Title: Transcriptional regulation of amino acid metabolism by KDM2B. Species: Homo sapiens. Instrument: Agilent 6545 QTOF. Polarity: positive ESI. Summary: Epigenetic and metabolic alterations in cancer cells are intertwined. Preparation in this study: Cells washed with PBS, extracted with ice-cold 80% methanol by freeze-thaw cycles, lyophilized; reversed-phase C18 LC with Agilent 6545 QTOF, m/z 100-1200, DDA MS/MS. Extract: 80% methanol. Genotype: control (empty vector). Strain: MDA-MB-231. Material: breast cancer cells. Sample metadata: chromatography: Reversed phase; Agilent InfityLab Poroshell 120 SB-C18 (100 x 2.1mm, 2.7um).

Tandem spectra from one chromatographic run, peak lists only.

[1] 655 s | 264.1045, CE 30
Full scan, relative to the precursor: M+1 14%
(58.0660;53)
(83.0862;55)
(123.0804;42)
(155.1060;51)
(160.0431;69)
(165.1975;41)
(177.1290;100)
(219.1750;77)
(230.2871;46)

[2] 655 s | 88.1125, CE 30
(56.0502;4)
(69.0707;3)
(70.0657;100)
(72.9988;10)

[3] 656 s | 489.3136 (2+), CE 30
(69.7254;22)
(73.0290;5)
(75.4312;3)
(80.0550;17)
(84.3929;4)
(87.0451;12)
(89.0605;100)
(97.0654;4)
(97.7282;6)
(101.3616;4)
(102.0680;14)
(121.1011;5)
(124.0811;8)
(131.4591;3)
(133.0865;72)
(146.0942;4)
(155.1005;13)
(175.0985;5)
(175.6492;5)
(177.1129;25)
(380.4016;4)
(402.1184;4)
(492.0476;4)
(924.9080;5)
(944.3373;5)
(946.4602;5)

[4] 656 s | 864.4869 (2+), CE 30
(159.1127;19)
(169.1332;55)
(183.1502;17)
(187.1085;30)
(197.1282;47)
(211.1428;21)
(229.1182;11)
(266.1512;75)
(267.1550;9)
(284.1607;42)
(308.1959;12)
(355.2365;9)
(365.2198;23)
(383.2321;11)
(407.2675;13)
(466.2549;9)
(488.2687;41)
(489.2745;10)
(564.3216;9)
(784.4274;11)
(903.5104;20)
(904.5197;11)
(931.5029;44)
(932.4994;20)
(1002.5778;68)
(1003.5731;37)
(1030.5769;95)
(1031.5831;46)
(1212.7067;85)
(1213.7084;46)
(1214.7058;12)
(1240.6996;100)
(1241.6970;63)
(1242.7283;16)
(1408.8342;12)
(1506.8688;9)

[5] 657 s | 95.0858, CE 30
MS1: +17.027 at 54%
(52.9370;10)
(55.0552;24)
(67.0552;77)
(95.0863;100)

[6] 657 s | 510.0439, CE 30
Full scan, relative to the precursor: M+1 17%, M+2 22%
(56.0308;4)
(61.0895;4)
(168.9704;9)
(186.9793;18)
(192.0112;17)
(193.0119;4)
(217.0426;17)
(222.9807;35)
(230.0156;5)
(236.9893;5)
(240.9906;67)
(243.0227;12)
(245.0365;8)
(247.0166;4)
(254.9693;12)
(256.0656;6)
(258.9936;5)
(260.0231;24)
(271.0149;12)
(282.9428;6)
(284.0609;18)
(285.0680;20)
(288.0299;5)
(289.0291;100)
(290.0293;7)
(300.9561;20)
(302.0009;5)
(307.0350;27)
(317.0403;6)
(321.0561;7)
(363.0468;9)
(417.0045;4)
(451.0261;5)

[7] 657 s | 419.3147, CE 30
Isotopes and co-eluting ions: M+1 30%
(57.0709;47)
(71.0863;100)
(85.1017;54)
(149.0231;79)
(150.0273;3)
(167.0352;4)

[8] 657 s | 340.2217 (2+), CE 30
(57.0709;4)
(58.0660;7)
(59.0502;24)
(69.0707;8)
(72.0818;6)
(88.0763;7)
(89.0605;9)
(90.9029;3)
(97.0654;17)
(98.0967;14)
(99.8041;3)
(103.1484;3)
(109.1014;3)
(113.0603;10)
(114.0923;4)
(115.5922;3)
(116.0712;22)
(123.0804;6)
(125.0967;7)
(128.6889;4)
(131.0711;10)
(152.1071;4)
(153.0922;9)
(155.1078;4)
(158.1171;100)
(159.1215;7)
(170.1178;4)
(176.1271;5)
(178.0402;3)
(416.2635;18)

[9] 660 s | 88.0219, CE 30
(56.0503;6)
(60.0818;3)
(69.0708;8)
(70.0657;100)
(72.9988;10)

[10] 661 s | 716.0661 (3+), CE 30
(201.1199;12)
(205.7485;14)
(233.1647;100)
(261.1616;52)
(275.1709;21)
(355.3381;12)
(514.1638;13)
(555.1037;13)
(585.0809;13)
(588.2751;16)
(648.6035;14)
(977.6722;16)
(1101.5791;15)
(1110.5804;14)
(1211.5481;15)
(1821.8071;15)

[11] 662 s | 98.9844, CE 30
(55.0552;1)
(57.0341;1)
(58.0660;1)
(70.0662;1)
(71.0499;1)
(72.0452;1)
(81.0707;1)
(83.0862;1)
(98.9846;100)

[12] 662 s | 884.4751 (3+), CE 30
(201.1227;35)
(215.1024;22)
(225.1219;49)
(229.1172;18)
(243.1340;36)
(247.1304;40)
(356.2162;17)
(693.3774;17)
(693.7035;19)
(769.7551;17)
(841.4274;19)
(912.4667;18)
(976.5037;18)
(1018.0425;18)
(1019.5315;17)
(1031.0438;18)
(1039.5505;18)
(1040.0612;17)
(1075.0830;21)
(1075.5896;33)
(1076.1051;20)
(1083.5703;17)
(1084.5684;20)
(1085.0531;18)
(1089.6051;20)
(1139.6010;34)
(1140.1139;44)
(1140.6250;28)
(1153.6327;59)
(1154.1151;100)
(1154.6355;61)
(1155.1168;28)
(1186.6226;19)
(1261.1715;18)
(1465.8384;28)
(1466.8054;23)

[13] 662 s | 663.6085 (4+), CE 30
(183.1120;37)
(187.1087;37)
(201.1228;91)
(225.1222;92)
(229.1176;44)
(243.1346;65)
(247.1273;100)
(627.6759;35)
(678.7056;34)
(684.3755;33)
(687.3726;55)
(687.7157;50)
(688.0411;34)
(693.3749;58)
(693.7102;69)
(694.0559;37)
(726.7269;28)
(841.4304;43)
(855.4255;31)
(911.9724;30)
(912.4647;41)
(962.5129;33)
(976.0198;59)
(976.5130;39)
(1019.0383;31)
(1030.5505;30)
(1031.0472;42)
(1040.0604;28)
(1075.0957;42)
(1089.0983;31)
(1139.6051;53)
(1140.1200;58)
(1140.6276;33)
(1153.6429;41)
(1154.1196;68)
(1154.6393;35)

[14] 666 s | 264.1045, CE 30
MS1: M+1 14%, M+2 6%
(73.0657;58)
(77.8861;35)
(81.0707;40)
(95.0863;38)
(101.0603;52)
(103.0392;37)
(109.0658;52)
(121.1011;56)
(133.1012;39)
(147.1161;71)
(165.1271;72)
(166.0466;38)
(169.0850;49)
(177.1290;42)
(193.1239;65)
(211.1310;36)
(219.1719;40)
(229.1446;100)

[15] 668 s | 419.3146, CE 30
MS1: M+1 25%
(57.0709;43)
(71.0863;100)
(85.1018;49)
(149.0231;77)
(150.0273;3)
(167.0331;3)

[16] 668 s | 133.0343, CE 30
(56.9432;9)
(72.9379;3)
(74.9532;4)
(88.0222;10)
(88.9689;3)
(93.0708;9)
(104.9634;10)
(105.0706;100)
(106.0737;5)
(118.9425;4)

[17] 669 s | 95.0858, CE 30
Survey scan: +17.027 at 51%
(55.0552;20)
(67.0553;83)
(93.0708;18)
(95.0862;100)

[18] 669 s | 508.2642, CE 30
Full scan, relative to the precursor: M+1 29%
(59.0499;18)
(88.0763;5)
(99.0808;3)
(117.0913;14)
(136.0625;4)
(193.1417;5)
(194.0819;100)
(195.0860;6)
(394.7270;3)

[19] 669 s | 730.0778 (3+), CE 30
(169.1329;45)
(174.1857;10)
(185.1648;100)
(197.1280;21)
(211.1425;25)
(213.1591;86)
(316.1693;16)
(361.1906;12)
(430.2083;13)
(529.2730;28)
(789.4132;15)
(817.3990;12)
(822.4091;11)
(833.9370;19)
(911.4765;21)
(1025.5176;21)
(1026.5150;14)
(1120.5815;11)
(1121.5784;11)
(1138.5845;36)
(1139.6055;12)
(1352.7051;12)
(1381.8086;13)

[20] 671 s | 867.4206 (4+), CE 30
(238.7953;32)
(242.1517;48)
(244.0933;100)
(245.0764;70)
(262.1047;45)
(388.1456;31)
(588.3561;32)
(818.0864;62)
(855.7578;43)
(856.1141;43)
(856.4230;62)
(907.4703;48)
(1097.3949;41)
(1283.1252;62)
(1283.6486;63)
(1284.1285;43)
(1455.4622;36)
(1474.0175;46)
(2019.3788;44)
(2375.1582;45)

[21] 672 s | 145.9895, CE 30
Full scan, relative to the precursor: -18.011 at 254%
(58.5295;96)
(58.7958;77)
(59.0804;84)
(84.9605;100)
(103.2050;80)
(110.7929;81)
(136.0791;79)

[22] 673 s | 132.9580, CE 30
(56.9432;7)
(72.9379;3)
(74.9539;4)
(86.0971;4)
(88.0222;8)
(88.9689;4)
(93.0708;9)
(104.9635;7)
(105.0706;100)
(106.0737;4)
(118.9425;4)

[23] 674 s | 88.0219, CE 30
(56.0503;6)
(69.0707;6)
(70.0657;100)
(72.9988;11)

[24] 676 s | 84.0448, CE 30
(53.0394;1)
(55.0552;24)
(56.0503;22)
(71.9525;1)
(84.0447;100)

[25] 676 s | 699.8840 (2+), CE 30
(115.0870;4)
(129.1022;9)
(130.0649;9)
(132.1017;10)
(155.0820;9)
(159.0909;9)
(169.1328;100)
(170.1365;9)
(173.1280;9)
(183.1494;11)
(197.1278;27)
(201.1222;7)
(211.1455;6)
(216.1355;10)
(219.1346;24)
(240.1698;4)
(242.1125;5)
(312.1552;47)
(313.1567;7)
(355.1962;8)
(397.2455;6)
(425.2431;8)
(429.2707;7)
(512.2672;5)
(576.8206;5)
(602.3252;4)
(612.3182;5)
(630.3243;6)
(640.3638;4)
(826.4278;4)
(887.4797;4)
(956.5089;5)
(970.5040;8)
(974.5283;8)
(1202.6599;10)
(1203.6278;5)

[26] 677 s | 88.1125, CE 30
(56.0502;5)
(70.0657;100)
(72.0452;4)
(72.9988;13)

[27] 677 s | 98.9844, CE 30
(55.0552;1)
(58.0295;1)
(64.9128;1)
(71.0499;1)
(81.0707;1)
(83.0862;1)
(98.9846;100)

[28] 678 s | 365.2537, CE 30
(58.0660;8)
(97.0654;3)
(140.1441;6)
(320.1960;100)
(321.1980;8)

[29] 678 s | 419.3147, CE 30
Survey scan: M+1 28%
(57.0709;44)
(71.0863;100)
(72.0899;3)
(85.1018;54)
(149.0231;78)
(150.0273;4)
(167.0352;3)

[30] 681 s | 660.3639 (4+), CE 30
(194.9103;33)
(197.0912;79)
(201.1226;100)
(215.1025;60)
(228.1346;65)
(229.1182;45)
(240.1344;81)
(243.1340;63)
(268.1268;95)
(293.1126;53)
(378.9001;35)
(766.5709;39)
(851.5001;52)
(892.9968;66)
(894.0100;44)
(1006.5357;52)

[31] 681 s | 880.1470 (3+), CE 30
(186.1239;15)
(197.0919;81)
(200.1388;16)
(201.0874;36)
(215.1026;63)
(228.1346;36)
(243.1340;31)
(265.1168;14)
(268.1319;100)
(286.1385;98)
(293.1126;23)
(300.1526;13)
(302.1352;49)
(397.1779;29)
(415.1833;95)
(514.2523;39)
(643.3712;13)
(654.4392;13)
(793.4465;16)
(852.0188;15)
(935.4821;28)
(936.4870;21)
(965.5507;13)
(998.0488;17)
(1047.6093;20)
(1048.0918;16)
(1048.5747;25)
(1063.1196;16)
(1066.5801;14)
(1167.2072;14)
(1213.6705;19)
(1358.7175;19)
(1751.0698;15)

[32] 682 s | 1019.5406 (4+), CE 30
(309.1589;26)
(416.2129;100)
(530.2558;29)
(906.4788;39)
(947.5099;26)
(955.4913;41)
(955.8354;31)
(969.7758;32)
(970.0242;43)
(970.2628;29)
(988.8373;45)
(1050.2188;25)
(1050.8970;26)
(1051.2202;34)
(1077.5662;24)
(1083.2634;42)
(1083.5924;45)
(1083.9325;57)
(1084.2736;31)
(1084.9172;26)
(1115.9207;47)
(1116.2472;36)
(1116.6071;33)
(1116.9159;42)
(1148.5973;25)
(1153.9696;24)
(1154.2671;54)
(1154.6018;42)
(1254.6617;28)
(1260.3291;27)
(1260.6686;45)
(1261.0083;40)
(1292.6814;31)
(1293.0342;48)
(1293.3429;42)
(1433.7469;32)

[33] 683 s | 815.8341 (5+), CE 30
(416.2140;74)
(664.5586;42)
(673.1057;45)
(709.6243;45)
(716.8689;59)
(769.1943;42)
(787.9216;82)
(788.1733;59)
(807.4282;73)
(812.4345;100)
(812.6981;80)
(812.9399;88)
(836.4321;70)
(837.4424;71)
(837.6954;96)
(837.9484;50)
(865.9628;57)
(866.2287;60)
(866.4706;44)
(906.4858;46)
(955.4993;56)
(955.8356;66)
(988.5180;83)
(988.8423;54)
(1013.5379;40)
(1050.2189;57)
(1051.2203;55)
(1051.8994;44)
(1077.5663;54)
(1082.9205;47)
(1083.5968;49)
(1083.9352;41)
(1116.6072;49)
(1122.2552;42)
(1122.5763;51)
(1154.2672;41)

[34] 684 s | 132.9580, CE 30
(56.9432;7)
(72.9379;3)
(74.9533;4)
(88.0222;10)
(88.9689;4)
(90.9484;4)
(93.0708;9)
(104.9633;7)
(105.0706;100)
(106.0737;3)
(118.9425;3)

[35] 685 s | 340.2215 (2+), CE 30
(57.0342;4)
(59.0499;6)
(72.0818;5)
(81.0708;4)
(85.0652;4)
(89.0605;4)
(98.0967;13)
(99.0808;5)
(113.0602;12)
(116.0710;15)
(124.1126;3)
(125.0966;9)
(142.1223;7)
(158.1173;100)
(159.1216;7)
(176.1291;11)
(193.1212;5)
(221.1171;3)

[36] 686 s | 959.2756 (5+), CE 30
(339.1642;23)
(357.1747;18)
(374.2014;15)
(408.1113;32)
(431.1375;48)
(465.1288;100)
(466.1313;30)
(467.2296;27)
(485.2344;37)
(536.1647;16)
(894.5171;17)
(944.0066;14)
(944.2542;14)
(944.5020;21)
(1041.5890;17)
(1065.5564;20)
(1118.2722;13)
(1135.5657;23)
(1141.9438;33)
(1168.6074;14)
(1174.2734;16)
(1174.6171;27)
(1174.9607;53)
(1175.2703;40)
(1203.6273;19)
(1203.9839;13)
(1252.6410;19)
(1252.9774;18)
(1253.3141;17)
(1258.3369;34)
(1258.6757;71)
(1259.0146;87)
(1259.3113;58)
(1259.6504;34)
(1259.9897;13)
(1440.7235;14)

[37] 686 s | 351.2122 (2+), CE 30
(51.2505;4)
(52.8837;3)
(55.6485;4)
(66.8868;4)
(70.6760;11)
(72.0818;20)
(87.0443;5)
(88.0763;7)
(97.0654;4)
(98.0966;23)
(99.0443;4)
(99.3508;4)
(113.0603;11)
(114.0923;4)
(116.0711;48)
(123.0804;5)
(158.1171;87)
(239.0897;9)
(322.9192;4)
(334.2139;84)
(335.2193;6)
(351.2133;17)
(423.2359;10)
(424.2369;5)
(544.3130;100)
(545.3134;23)
(572.3012;5)
(586.3179;5)
(667.8206;4)

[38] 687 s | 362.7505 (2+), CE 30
(58.0660;12)
(59.0498;14)
(60.4474;8)
(69.8430;58)
(78.5072;9)
(81.0707;8)
(88.0763;15)
(93.2900;8)
(97.0654;14)
(97.7346;8)
(98.0967;15)
(99.0444;27)
(109.0647;9)
(111.0444;8)
(113.0603;10)
(115.0753;18)
(116.1078;18)
(125.0967;18)
(134.9926;9)
(158.1173;100)
(176.1271;9)
(178.1214;8)
(202.1246;15)
(244.7567;8)
(275.5525;8)
(280.1248;8)
(287.1926;11)
(491.2308;9)
(560.4512;11)

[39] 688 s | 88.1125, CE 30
(56.0502;4)
(68.0504;3)
(69.0707;5)
(70.0657;100)
(72.9988;7)

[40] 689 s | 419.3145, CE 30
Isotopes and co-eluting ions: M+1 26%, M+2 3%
(57.0709;46)
(71.0864;100)
(85.1018;55)
(149.0232;81)
